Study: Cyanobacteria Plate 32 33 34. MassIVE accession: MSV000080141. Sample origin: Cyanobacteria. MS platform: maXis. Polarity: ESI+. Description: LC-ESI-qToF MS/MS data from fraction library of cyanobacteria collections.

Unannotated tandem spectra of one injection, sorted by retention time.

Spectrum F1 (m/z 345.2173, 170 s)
m/z|I(rel)
103.0531|8
105.0700|53
106.0739|5
177.1349|7
185.1142|17
186.1188|3
211.1237|6
223.1423|4
237.1002|3
241.1552|3
275.1374|3
285.1945|4
343.2011|51
345.2170|100

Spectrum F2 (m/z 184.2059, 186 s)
m/z|I(rel)
97.1025|4
184.2066|100

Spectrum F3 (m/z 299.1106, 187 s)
m/z|I(rel)
105.0694|18
107.0879|4
184.0785|4
213.0925|6
221.0681|3
225.0691|4
228.1015|5
237.1847|4
237.2148|4
252.1313|3
282.1489|4
283.1500|4
297.2157|5
299.1106|100

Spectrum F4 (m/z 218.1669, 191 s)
m/z|I(rel)
103.0547|5
105.0704|17
106.0720|7
109.1012|11
121.0645|8
123.1169|8
131.0616|8
216.1502|7
218.1658|100

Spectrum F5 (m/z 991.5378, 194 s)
m/z|I(rel)
181.1334|8
184.1319|12
204.1020|7
209.1286|11
223.1167|7
424.2697|8
434.1840|21
436.1880|11
565.2527|7
973.5229|15
974.5329|8
975.5436|11
977.5244|7
991.5386|100

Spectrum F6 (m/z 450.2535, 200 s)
m/z|I(rel)
105.0688|15
106.0720|2
199.1218|2
226.1315|3
240.1485|8
319.1873|3
328.1790|5
342.2174|5
343.2151|3
346.1921|4
422.2580|25
423.2590|7
448.2945|26
450.2531|100

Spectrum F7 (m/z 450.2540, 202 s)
m/z|I(rel)
105.0699|23
240.1489|8
318.1964|7
319.1950|4
328.1808|5
328.2328|4
342.2133|10
346.1901|4
363.1941|5
422.2555|29
423.2614|9
447.2839|4
448.2946|23
450.2544|100

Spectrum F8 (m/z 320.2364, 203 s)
m/z|I(rel)
105.0689|44
106.0777|9
147.0973|8
148.1098|7
160.1194|6
162.9725|21
180.9835|24
213.0883|7
216.1714|8
240.9889|13
242.9825|7
265.1944|8
301.2166|7
320.2361|100

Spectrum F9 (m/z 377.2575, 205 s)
m/z|I(rel)
105.0311|7
105.0698|30
106.0749|7
126.0564|5
183.1123|10
185.1005|6
197.0644|5
227.1540|8
270.1116|9
271.1720|8
299.1728|11
345.1461|6
375.2454|26
377.2566|100

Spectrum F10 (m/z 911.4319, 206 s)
m/z|I(rel)
120.0819|25
213.0330|37
227.0476|42
295.1278|33
323.2616|19
517.2748|35
545.2717|19
571.3029|22
589.3119|29
599.2986|26
617.3112|28
747.3633|23
764.3719|34
911.4274|100

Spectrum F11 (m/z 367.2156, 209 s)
m/z|I(rel)
105.0685|26
106.0728|6
131.0766|4
134.0935|5
144.0772|3
236.1425|35
237.1477|4
300.2152|5
319.1381|6
322.1339|3
365.1999|7
365.2743|12
367.2166|100

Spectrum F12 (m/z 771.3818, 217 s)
m/z|I(rel)
142.0857|4
397.1529|100
397.2186|33
398.1548|27
398.2213|11

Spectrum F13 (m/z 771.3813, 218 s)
m/z|I(rel)
105.0672|9
184.0740|8
185.0768|5
354.2277|5
363.1701|7
368.2543|5
397.1505|100
397.2183|51
398.1551|26
398.2180|9
399.1522|7
683.4705|6
767.5032|6
768.0391|8

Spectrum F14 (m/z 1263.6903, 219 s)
m/z|I(rel)
533.3080|3
640.3297|4
709.4064|4
1173.6339|5
1241.7137|10
1242.7166|20
1243.7063|8
1244.7092|5
1245.7008|3
1259.7455|4
1263.6897|100

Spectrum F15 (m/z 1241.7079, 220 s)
m/z|I(rel)
198.1301|8
533.3074|33
562.3366|13
641.3399|10
652.3901|8
681.4150|8
709.4006|20
710.4067|11
787.4448|10
906.5038|9
934.5150|16
935.5155|11
936.5136|9
1241.7058|100

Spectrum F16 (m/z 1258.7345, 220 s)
m/z|I(rel)
533.3092|17
562.3369|22
630.3719|14
639.2588|23
640.8316|16
709.4148|17
787.4467|15
788.4496|20
934.5176|15
1241.7087|100
1242.7145|73
1243.7102|60
1244.7137|13
1258.7363|19

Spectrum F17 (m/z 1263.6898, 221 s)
m/z|I(rel)
462.2719|4
533.3063|2
534.3115|3
640.3264|5
640.8417|2
710.4067|3
711.4055|2
1241.7142|9
1242.7128|13
1243.7083|12
1243.8583|2
1244.7310|4
1245.6930|2
1263.6888|100

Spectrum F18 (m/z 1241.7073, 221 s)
m/z|I(rel)
449.2620|13
533.3052|36
534.3088|18
534.3386|13
562.3389|19
563.3480|13
680.3766|22
681.4027|9
709.4065|27
779.4300|19
780.4359|16
787.4456|18
934.5214|17
1241.7085|100

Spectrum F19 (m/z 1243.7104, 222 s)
m/z|I(rel)
308.1977|14
437.2401|15
533.3099|12
534.3460|12
550.3259|16
562.3347|10
651.3727|10
680.3779|10
709.3973|15
761.4100|12
779.4314|32
780.4402|17
1241.7062|65
1243.7109|100

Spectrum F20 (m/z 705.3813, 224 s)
m/z|I(rel)
202.0833|4
307.1294|6
325.1584|8
363.1843|6
405.2104|5
422.2396|9
456.3051|6
627.1989|5
701.4471|10
702.4598|11
703.3997|8
703.4675|7
705.3840|100

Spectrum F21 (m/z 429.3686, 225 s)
m/z|I(rel)
105.0704|8
116.0706|14
117.0691|8
135.0788|7
148.1091|8
158.0798|8
209.1159|8
350.1463|5
352.2749|6
427.2560|9
427.3223|8
429.3688|100

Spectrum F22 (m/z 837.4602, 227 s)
m/z|I(rel)
105.0693|4
121.0638|5
133.0869|3
135.0866|2
147.0783|3
184.0701|2
325.2495|2
567.3361|2
816.4780|3
817.4878|2
833.5104|6
834.5158|6
835.5165|7
837.4597|100

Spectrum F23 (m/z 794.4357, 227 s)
m/z|I(rel)
352.2332|2
682.2529|2
791.4882|3
792.3588|3
792.5755|3
794.4371|100

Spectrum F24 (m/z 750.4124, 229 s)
m/z|I(rel)
105.0689|4
213.1211|2
269.1483|2
650.3982|2
746.4619|10
747.4637|3
748.1454|2
748.4376|3
750.4118|100

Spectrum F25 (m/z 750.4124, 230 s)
m/z|I(rel)
105.0665|7
360.1528|8
435.2183|11
437.1989|11
438.1917|10
746.4728|8
750.4113|100

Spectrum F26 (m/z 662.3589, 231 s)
m/z|I(rel)
135.0798|44
136.0822|15
209.1209|33
228.1008|13
468.3158|9
493.2572|53
494.2596|25
495.2666|12
645.3716|9
662.3594|100

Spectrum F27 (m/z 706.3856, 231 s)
m/z|I(rel)
119.0896|11
122.0629|11
184.0702|23
185.0758|18
251.1344|11
287.1454|12
331.1835|17
437.1986|43
438.1941|19
442.2921|13
456.3055|17
703.4133|13
704.3950|20
706.3827|100

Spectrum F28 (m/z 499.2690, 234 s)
m/z|I(rel)
105.0697|2
115.0718|1
119.0866|2
121.0689|1
184.0707|1
187.1161|1
202.0849|1
213.0882|2
348.1945|1
365.1756|1
383.2000|4
403.1670|1
497.3109|2
499.2691|100

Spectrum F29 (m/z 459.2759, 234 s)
m/z|I(rel)
103.0575|7
105.0687|10
115.0746|100
117.0714|8
171.0813|16
189.0926|39
190.0927|8
211.1357|6
229.1437|74
231.1395|7
285.2390|5
303.1622|7
343.2101|14
457.2532|5

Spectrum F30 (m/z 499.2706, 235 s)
m/z|I(rel)
105.0699|2
115.0726|2
134.0967|1
191.0993|1
383.2041|1
384.2101|1
419.1582|1
423.1331|1
441.6859|1
447.3939|1
480.3664|1
497.3249|1
499.2711|100

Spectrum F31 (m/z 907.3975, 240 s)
m/z|I(rel)
446.1014|5
475.2571|6
569.2874|8
575.1370|6
597.2853|5
615.2869|7
732.3602|9
778.3480|8
779.3555|8
861.3908|5
863.3683|5
885.4169|6
886.4152|5
907.3967|100

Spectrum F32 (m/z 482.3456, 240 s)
m/z|I(rel)
105.0681|5
107.0508|7
184.0723|14
218.1256|5
236.1488|27
237.1503|8
381.2953|22
397.2911|100
398.2951|21
479.3783|6
480.2506|5
480.2989|11
480.3756|7
482.3422|31

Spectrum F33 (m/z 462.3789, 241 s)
m/z|I(rel)
105.0682|1
111.1163|1
115.0731|1
130.0886|1
131.0686|1
144.1011|4
162.1114|1
218.1371|2
236.1487|17
237.1511|3
248.1479|4
430.3514|13
431.3558|6
462.3784|100

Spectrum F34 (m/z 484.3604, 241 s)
m/z|I(rel)
105.0701|5
184.0752|6
236.1502|5
381.2966|22
382.2932|5
397.2917|96
398.2970|32
399.2989|6
482.2738|4
482.3475|11
484.3595|100

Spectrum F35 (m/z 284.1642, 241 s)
m/z|I(rel)
105.0676|34
106.0740|8
162.0952|6
223.2057|5
284.1632|100

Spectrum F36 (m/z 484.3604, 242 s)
m/z|I(rel)
105.0686|4
134.0944|5
184.0717|6
341.1572|5
381.2959|16
382.2977|6
397.2920|81
398.2949|23
399.3023|6
481.3892|3
482.2973|4
482.3415|4
484.3598|100

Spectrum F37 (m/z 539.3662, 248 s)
m/z|I(rel)
104.1067|18
105.0672|8
133.0898|9
177.1103|11
184.0729|100
185.0771|9
252.0863|7
276.1525|11
349.1813|11
481.2629|8
524.3020|12
533.3327|10
533.8418|7
539.3637|9

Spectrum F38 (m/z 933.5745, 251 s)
m/z|I(rel)
133.0865|6
184.0704|6
494.1899|7
929.6183|12
930.6245|6
931.6125|4
933.5756|100

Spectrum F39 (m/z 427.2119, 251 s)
m/z|I(rel)
105.0683|6
184.0711|7
351.1958|6
427.2128|100

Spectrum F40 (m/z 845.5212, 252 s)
m/z|I(rel)
841.5560|5
842.5527|4
845.5203|100

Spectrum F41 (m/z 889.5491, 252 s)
m/z|I(rel)
133.0875|5
184.0757|6
311.1185|5
457.2445|6
557.2877|5
739.3838|5
884.5913|5
885.5826|7
886.4203|5
887.3893|8
887.5961|5
889.5501|100

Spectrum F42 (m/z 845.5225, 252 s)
m/z|I(rel)
133.0871|5
267.1378|3
841.5585|11
842.5719|5
843.5725|4
845.5237|100

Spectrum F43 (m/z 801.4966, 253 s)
m/z|I(rel)
105.0680|3
133.0826|3
228.1366|5
367.2462|4
797.5389|5
801.4965|100

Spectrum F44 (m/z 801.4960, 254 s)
m/z|I(rel)
106.0753|4
184.0690|5
491.1835|4
797.5448|4
798.5344|8
799.5599|7
801.4961|100

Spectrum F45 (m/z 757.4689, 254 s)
m/z|I(rel)
644.3896|4
753.5148|8
754.3999|5
754.5078|4
757.4682|100

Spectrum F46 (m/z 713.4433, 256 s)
m/z|I(rel)
105.0702|5
133.0862|5
134.0944|9
184.0692|8
351.0446|6
424.1567|7
442.2878|6
456.2990|6
651.2426|7
710.3015|7
710.4546|5
710.4862|8
711.4456|6
713.4467|100

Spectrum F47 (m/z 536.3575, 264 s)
m/z|I(rel)
104.1085|46
132.1020|17
447.3015|5
533.2719|5
534.3730|6
536.3557|100

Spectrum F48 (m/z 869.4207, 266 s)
m/z|I(rel)
120.0798|24
227.0485|29
295.1293|50
457.2516|20
475.2610|29
476.2660|18
511.2849|19
529.2941|22
557.2882|36
575.2988|43
704.3621|31
722.3647|18
851.4064|19
869.4196|100

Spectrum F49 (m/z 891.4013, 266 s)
m/z|I(rel)
184.0741|5
295.1338|6
400.0864|7
529.1449|13
530.1354|6
559.1472|14
569.2775|8
615.3575|5
716.3610|8
762.3618|13
763.3619|6
764.3574|6
889.5505|10
891.4043|100

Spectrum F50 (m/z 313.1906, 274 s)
m/z|I(rel)
103.0534|7
111.0528|10
138.0564|8
139.0490|15
149.0488|7
151.0482|11
152.0684|8
165.0652|14
167.0761|8
179.0797|28
181.1348|7
209.1289|8
222.1318|10
313.1894|100

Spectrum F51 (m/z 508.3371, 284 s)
m/z|I(rel)
104.1085|27
105.0683|27
115.0744|62
129.0881|42
166.0600|42
184.0717|100
236.1541|43
261.1724|60
308.2525|30
376.2384|63
447.1517|26
506.3041|32
508.3379|90

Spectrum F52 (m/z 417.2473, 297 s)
m/z|I(rel)
115.0751|100
116.0788|13
129.0912|68
130.0931|6
157.0850|41
229.1413|10
243.1566|9
397.3531|8
415.3654|8

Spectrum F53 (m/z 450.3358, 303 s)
m/z|I(rel)
103.0572|3
105.0694|29
194.0453|5
212.0636|4
239.2351|11
240.2358|3
288.2540|3
326.2695|31
327.2697|9
346.2720|5
367.2787|4
418.2116|4
448.3348|6
450.3362|100

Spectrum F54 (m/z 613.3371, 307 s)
m/z|I(rel)
171.1456|4
222.1470|6
383.1981|5
497.2731|5
611.2694|4
611.4362|8
613.3370|100

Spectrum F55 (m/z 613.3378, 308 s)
m/z|I(rel)
306.8589|2
331.2773|2
458.2735|3
481.2620|3
497.2676|2
611.2347|2
613.3383|100

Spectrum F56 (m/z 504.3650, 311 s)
m/z|I(rel)
109.1008|4
177.1113|4
184.0755|4
236.1500|5
249.0407|4
401.3015|11
402.3016|5
417.2955|37
418.2959|11
430.3275|4
501.2970|4
501.7991|3
502.4104|4
504.3660|100

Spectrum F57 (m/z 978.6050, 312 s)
m/z|I(rel)
104.1082|5
177.1125|7
184.0698|6
234.1909|10
277.2158|5
278.2190|4
496.3301|3
504.3615|5
973.6533|6
974.6473|13
975.6487|8
976.6669|4
978.6041|100

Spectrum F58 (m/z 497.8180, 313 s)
m/z|I(rel)
104.1070|27
133.0871|14
184.0731|100
221.1396|11
232.1281|12
233.1892|15
277.2164|13
407.2066|14
430.7639|17
433.2408|23
433.7451|13
487.3252|13
489.3058|15
497.8170|20

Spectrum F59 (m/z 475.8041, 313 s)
m/z|I(rel)
121.0644|33
133.0854|63
147.0809|35
165.0914|36
209.1142|28
210.1179|35
233.1888|64
277.2163|62
411.2250|100
411.7335|28
464.8119|30
467.2917|59
467.7935|40
473.3637|44

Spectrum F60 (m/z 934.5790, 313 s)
m/z|I(rel)
133.0864|2
147.0810|1
165.0933|2
233.1904|3
234.1903|1
277.2229|1
417.3000|2
929.6243|5
930.6320|13
931.6270|5
932.6328|2
934.5801|100

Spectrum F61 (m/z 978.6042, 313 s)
m/z|I(rel)
133.0915|4
177.1098|11
184.0710|11
277.2175|5
278.2205|9
973.6415|8
974.6475|6
975.6636|7
978.6070|100

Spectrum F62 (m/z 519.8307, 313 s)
m/z|I(rel)
133.0846|9
177.1148|7
184.0733|100
298.1664|9
304.1927|9
313.2680|14
455.2464|8
455.7592|11
459.2473|15
511.3061|14
517.1602|8
517.3001|8
518.3204|22
519.8312|18

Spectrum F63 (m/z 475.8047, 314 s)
m/z|I(rel)
121.0646|52
133.0854|40
166.0916|35
177.1123|52
276.1542|35
277.2152|43
408.7496|32
411.2275|96
411.7335|40
451.2270|30
464.8098|32
467.2920|92
467.7914|34
475.8015|100

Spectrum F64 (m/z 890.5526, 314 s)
m/z|I(rel)
133.0850|2
134.0901|1
234.1936|1
277.2173|1
885.5939|3
886.6016|14
887.5994|4
888.6138|2
890.5532|100

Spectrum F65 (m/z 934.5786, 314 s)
m/z|I(rel)
184.0759|2
209.1181|2
221.1382|3
233.1895|2
234.1945|2
258.1105|2
278.2159|2
279.2235|3
504.3640|2
929.6287|7
930.6272|8
931.6202|4
932.0252|2
934.5775|100

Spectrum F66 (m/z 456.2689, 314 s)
m/z|I(rel)
121.0646|7
133.0864|13
155.0953|9
165.0904|14
166.0930|6
177.1120|11
277.2165|7
389.2156|13
445.2755|11
445.7806|5
453.2889|10
453.7655|8
454.2933|7
456.2693|100

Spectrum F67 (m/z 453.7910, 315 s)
m/z|I(rel)
121.0643|72
133.0863|61
147.0801|31
165.0916|33
177.1128|41
188.1025|28
221.1369|33
232.1276|29
233.1912|41
277.2153|84
366.2585|28
389.2135|100
445.2771|96
445.7811|30

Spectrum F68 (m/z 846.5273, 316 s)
m/z|I(rel)
133.0864|1
842.5738|5
843.5760|3
846.5275|100

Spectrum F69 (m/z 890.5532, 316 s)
m/z|I(rel)
133.0851|3
233.1893|2
234.1938|2
277.2150|2
885.5936|3
886.6009|8
887.6021|4
888.6017|2
890.5530|100

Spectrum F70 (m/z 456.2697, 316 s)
m/z|I(rel)
121.0645|7
133.0848|10
165.0890|5
177.1112|11
277.2163|5
389.2148|13
389.7161|8
390.2137|6
407.2035|8
445.2770|7
445.7819|9
453.2937|27
454.2974|13
456.2701|100

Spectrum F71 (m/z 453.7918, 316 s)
m/z|I(rel)
121.0658|31
133.0850|21
165.0912|27
166.0889|21
177.1117|37
188.1036|19
210.1169|30
233.1887|20
277.2173|20
366.2624|37
389.2130|100
389.7176|31
445.2745|77
445.7812|27

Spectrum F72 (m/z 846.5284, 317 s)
m/z|I(rel)
133.0845|1
233.1924|1
842.5711|5
843.5779|4
846.5289|100

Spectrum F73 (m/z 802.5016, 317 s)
m/z|I(rel)
798.5487|4
799.5508|2
802.5023|100

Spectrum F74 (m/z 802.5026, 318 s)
m/z|I(rel)
798.5477|3
799.5513|2
802.5035|100

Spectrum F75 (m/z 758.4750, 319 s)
m/z|I(rel)
754.5205|3
755.5247|1
758.4771|100

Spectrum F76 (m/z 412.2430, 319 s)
m/z|I(rel)
121.0633|9
133.0859|3
155.0992|3
165.0928|7
177.1103|8
199.0977|3
199.1233|3
219.1224|3
277.2098|4
409.2329|5
409.7348|16
410.2361|6
410.7400|4
412.2433|100

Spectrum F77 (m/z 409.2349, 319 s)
m/z|I(rel)
121.0644|9
133.0846|9
161.0630|7
165.0918|7
174.0740|7
177.1107|9
188.1043|6
189.0437|6
221.1312|6
233.1888|10
277.0945|10
277.2166|9
365.2223|6
409.2325|100

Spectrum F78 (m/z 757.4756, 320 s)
m/z|I(rel)
133.0861|1
233.1907|1
234.1946|1
277.2158|1
278.2202|1
736.4909|1
737.4943|1
753.5197|10
754.5235|5
755.5255|2
757.4765|100

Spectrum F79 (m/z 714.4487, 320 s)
m/z|I(rel)
710.4947|2
711.4973|1
714.4505|100

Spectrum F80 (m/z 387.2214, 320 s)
m/z|I(rel)
103.0567|4
121.0639|6
133.0639|7
133.0839|8
153.0677|7
183.0783|6
189.0448|6
196.0861|4
218.0979|4
233.0687|7
249.1204|5
277.2127|5
343.1980|4
387.2220|100

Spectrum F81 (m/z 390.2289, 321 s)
m/z|I(rel)
119.0488|8
121.0662|17
133.0846|14
137.0431|8
165.0917|20
177.1141|14
199.1230|10
209.1181|10
253.1463|13
321.1177|9
387.2197|22
387.7210|32
388.2255|22
390.2296|100

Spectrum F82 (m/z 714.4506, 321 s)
m/z|I(rel)
463.2506|1
710.4958|2
711.4966|2
714.4515|100

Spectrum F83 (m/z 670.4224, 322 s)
m/z|I(rel)
666.4717|1
667.4745|1
670.4244|100

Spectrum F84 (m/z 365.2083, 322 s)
m/z|I(rel)
139.0494|3
145.0207|4
161.0645|6
183.0792|9
207.0542|3
218.0953|3
227.1014|3
233.0681|9
251.0779|4
252.1399|2
259.0833|2
277.0953|5
321.1244|3
365.2083|100

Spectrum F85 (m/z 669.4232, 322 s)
m/z|I(rel)
199.0943|1
233.1903|1
234.1943|1
243.1199|1
287.1476|1
331.1723|1
343.1951|1
419.2252|1
648.4391|1
649.4413|1
665.4661|2
666.4693|7
667.4712|2
669.4246|100

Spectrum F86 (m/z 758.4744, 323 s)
m/z|I(rel)
133.0854|2
287.1460|1
754.5211|4
755.5219|2
758.4747|100

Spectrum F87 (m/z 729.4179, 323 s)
m/z|I(rel)
184.0730|5
387.2282|6
409.2362|7
410.2292|4
669.4139|10
685.3882|12
727.3742|4
729.4191|100

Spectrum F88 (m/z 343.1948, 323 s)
m/z|I(rel)
139.0512|6
154.0564|4
161.0619|4
174.0718|4
205.0884|5
218.0974|3
233.0704|9
233.2005|4
251.0812|6
277.0975|6
321.1193|4
321.1799|5
321.6820|4
343.1964|100

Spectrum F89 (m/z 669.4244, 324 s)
m/z|I(rel)
199.0930|1
233.1900|1
234.1928|1
271.1517|1
277.2156|1
343.1960|1
419.2254|1
435.2205|1
648.4368|1
649.4424|1
665.4680|2
666.4711|7
667.4716|2
669.4249|100

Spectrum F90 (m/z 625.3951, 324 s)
m/z|I(rel)
287.1472|1
375.1974|1
380.3161|1
605.4138|1
622.0294|1
622.4421|4
623.4452|1
625.3972|100

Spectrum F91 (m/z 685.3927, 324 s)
m/z|I(rel)
105.0693|3
184.0707|4
221.1419|2
277.2135|2
343.2078|2
365.2071|7
380.3194|2
387.2207|2
553.3114|2
625.3875|3
641.3519|6
642.3530|3
643.3692|2
685.3929|100
